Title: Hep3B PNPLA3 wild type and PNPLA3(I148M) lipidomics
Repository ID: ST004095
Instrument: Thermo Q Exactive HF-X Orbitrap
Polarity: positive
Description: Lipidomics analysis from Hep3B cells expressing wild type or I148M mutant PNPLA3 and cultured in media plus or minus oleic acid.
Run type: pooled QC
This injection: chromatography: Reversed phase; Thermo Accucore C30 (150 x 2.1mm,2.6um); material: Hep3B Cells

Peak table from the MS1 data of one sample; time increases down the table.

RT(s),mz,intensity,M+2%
1287,1013.8485,1.6e6,-
1287,1742.6184,1.3e6,-
1287,234.0972,8.5e5,-
1287,1304.2052,7.0e5,-
1287,1064.9213,6.7e5,-
1288,871.7728,7.6e6,22
1288,887.7474,2.4e6,-
1288,565.5188,2.4e6,-
1288,923.8473,2.2e6,-
1288,1265.1894,2.2e6,-
1288,381.3513,1.4e6,-
1288,756.6645,9.1e5,-
1288,1065.9263,7.3e5,-
1288,654.6184,4.3e6,-
1288,980.8641,4.1e6,-
1288,570.4576,1.7e6,-
1288,1317.2192,1.6e6,-
1288,1355.2320,1.1e6,-
1288,1022.9107,9.9e5,-
1289,749.6204,6.5e6,-
1289,765.5938,1.9e6,-
1289,1595.4599,1.1e6,-
1289,702.5362,8.6e5,-
1289,259.2417,8.4e5,-
1289,810.7906,7.6e5,-
1290,274.2738,2.5e6,-
1290,727.6387,1.6e6,-
1290,989.8482,1.6e6,-
1290,391.2838,1.4e6,-
1290,257.2263,1.4e6,-
1290,338.3414,1.4e6,-
1290,728.6428,1.2e6,-
1290,287.2731,1.2e6,-
1290,201.1637,1.1e6,-
1290,1023.9093,1.1e6,-
1290,215.1794,9.6e5,-
1291,979.8092,7.9e6,26
1291,631.5655,7.3e6,-
1291,603.5349,7.0e6,-
1291,1000.9246,4.4e6,-
1291,967.6183,4.3e6,-
1291,950.2587,4.2e6,-
1291,951.2478,2.9e6,-
1291,214.4629,2.7e6,-
1291,968.6362,2.7e6,-
1291,999.9085,2.6e6,-
1291,959.7904,2.5e6,-
1291,941.8519,1.9e6,-
1291,704.6304,1.7e6,-
1291,1690.4682,1.5e6,-
1291,658.5096,1.4e6,-
1291,243.2106,1.4e6,-
1291,998.9017,1.3e6,-
1291,1925.7403,1.1e6,-
1291,1905.6819,8.3e5,-
1292,239.7151,1.7e6,-
1292,239.7224,1.5e6,-
1292,302.7916,1.1e6,-
1293,1879.6673,2.4e6,-
1293,639.5814,1.1e6,-
1293,239.9661,1.0e6,-
1293,713.6553,8.0e5,-
1293,645.6296,7.2e5,-
1293,674.6196,6.8e5,-
1294,687.6309,3.9e6,-
1294,1853.6537,3.6e6,-
1294,657.5931,3.5e6,-
1294,578.5222,2.9e6,-
1294,233.2115,1.8e6,-
1294,233.4625,1.3e6,-
1294,233.4688,1.2e6,-
1295,953.7937,6.8e6,37
1295,974.9102,4.4e6,-
1295,941.2480,4.1e6,-
1295,924.5941,4.1e6,-
1295,942.2628,2.6e6,-
1295,925.5815,2.6e6,-
1295,233.2185,1.4e6,-
1295,933.3499,1.3e6,-
1295,1634.4860,1.2e6,-
1296,684.6115,2.4e6,-
1296,214.4659,2.4e6,-
1296,1852.6512,1.7e6,-
1296,549.4875,1.4e6,-
1296,290.2688,9.6e5,-
1296,956.8639,7.4e6,-
1296,1826.6406,1.9e6,103
1296,688.6325,1.2e6,-
1296,1060.9295,9.8e5,-
1296,717.6133,9.2e5,-
1296,202.5167,8.9e5,-
1296,226.9648,8.6e5,-
1297,898.9157,4.4e6,-
1297,914.8871,4.1e6,-
1297,915.9023,2.9e6,-
1297,899.9056,2.5e6,-
1297,663.6397,8.7e5,-
1298,703.6259,6.3e6,-
1298,927.7770,6.2e6,26
1298,1800.6234,2.4e6,100
1298,226.7077,1.4e6,-
1298,226.7143,1.2e6,-
1298,600.4678,1.1e6,-
1298,226.9586,1.1e6,-
1298,438.3788,9.8e5,-
1299,577.5189,8.1e6,-
1299,948.8906,6.2e6,19
1299,1775.6068,2.7e6,-
1299,218.2113,8.4e5,-
1299,352.2458,8.3e5,-
1300,1743.6323,8.3e6,-
1300,1036.9257,6.3e6,33
1300,901.7630,5.3e6,-
1300,922.8741,3.7e6,-
1300,700.6071,1.6e6,-
1300,408.3684,8.0e5,-
1300,732.5487,7.5e5,-
1300,565.5657,7.3e5,-
1301,551.5032,3.7e6,-
1301,998.9104,1.2e6,-
1301,850.7830,1.2e6,-
1301,220.2042,1.1e6,-
1301,1023.9158,8.7e5,-
1302,758.6811,3.6e6,-
1302,1338.2722,3.1e6,-
1302,680.6340,2.3e6,-
1302,663.6085,1.1e6,-
1302,723.5110,9.7e5,-
1303,1990.9725,6.5e6,-
1303,1317.3018,4.4e6,-
1303,1300.2630,3.5e6,-
1303,759.6728,2.4e6,-
1304,1309.2516,5.9e6,70
1304,674.6709,4.2e6,-
1304,1352.2937,2.2e6,-
1304,658.6510,1.5e6,-
1304,368.2799,1.3e6,-
1305,247.2418,7.1e6,-
1305,203.1794,7.1e6,-
1305,367.2855,4.8e6,-
1305,371.4345,4.6e6,-
1305,1975.8738,2.9e6,-
1305,285.2574,2.3e6,-
1305,299.2733,2.2e6,-
1305,219.7604,2.1e6,-
1305,1331.2331,2.0e6,-
1305,255.2106,2.0e6,-
1305,214.4673,1.6e6,-
1305,271.2417,1.6e6,-
1305,301.2886,1.5e6,-
1305,219.6492,1.4e6,-
1305,219.8722,1.3e6,-
1305,233.2262,8.0e6,-
1305,229.1951,7.1e6,-
1305,273.2574,6.7e6,-
1305,201.1638,6.2e6,-
1305,219.2107,5.1e6,-
1305,217.1950,4.7e6,30
1305,261.2574,4.4e6,-
1305,313.2887,4.3e6,-
1305,245.2262,3.1e6,-
1305,214.4618,3.0e6,-
1305,651.6071,3.0e6,-
1305,205.1949,2.8e6,-
1305,327.3043,2.2e6,-
1305,235.2418,1.9e6,-
1305,207.2106,1.8e6,-
1305,249.2575,1.7e6,-
1305,372.4467,1.5e6,-
1305,231.2105,1.4e6,-
1305,386.3776,1.4e6,-
1305,1306.3270,1.3e6,-
1305,241.1950,1.3e6,-
1305,1027.9114,1.1e6,-
1305,681.4834,1.0e6,-
1305,329.8029,8.7e5,-
1305,659.5133,8.0e5,-
1306,218.9778,2.9e6,-
1306,219.0892,2.2e6,-
1306,218.8664,2.0e6,-
1306,221.2262,2.0e6,-
1306,218.9843,1.6e6,-
1306,219.0956,1.1e6,-
1306,584.4733,1.1e6,-
1306,1060.9265,8.6e5,-
1307,724.6604,1.4e6,-
1307,369.4101,1.3e6,-
1307,689.5628,1.3e6,-
1308,1324.1850,3.9e6,-
1308,673.5884,2.5e6,-
1308,674.5922,1.9e6,-
1308,468.3895,6.9e5,-
1309,1062.9422,5.9e6,35
1309,663.4533,4.4e6,-
1309,998.9107,2.6e6,-
1309,1333.2491,2.5e6,59
1309,723.5113,1.1e6,-
1310,1300.2623,5.9e6,33
1310,1277.1943,2.5e6,-
1310,680.4803,2.0e6,-
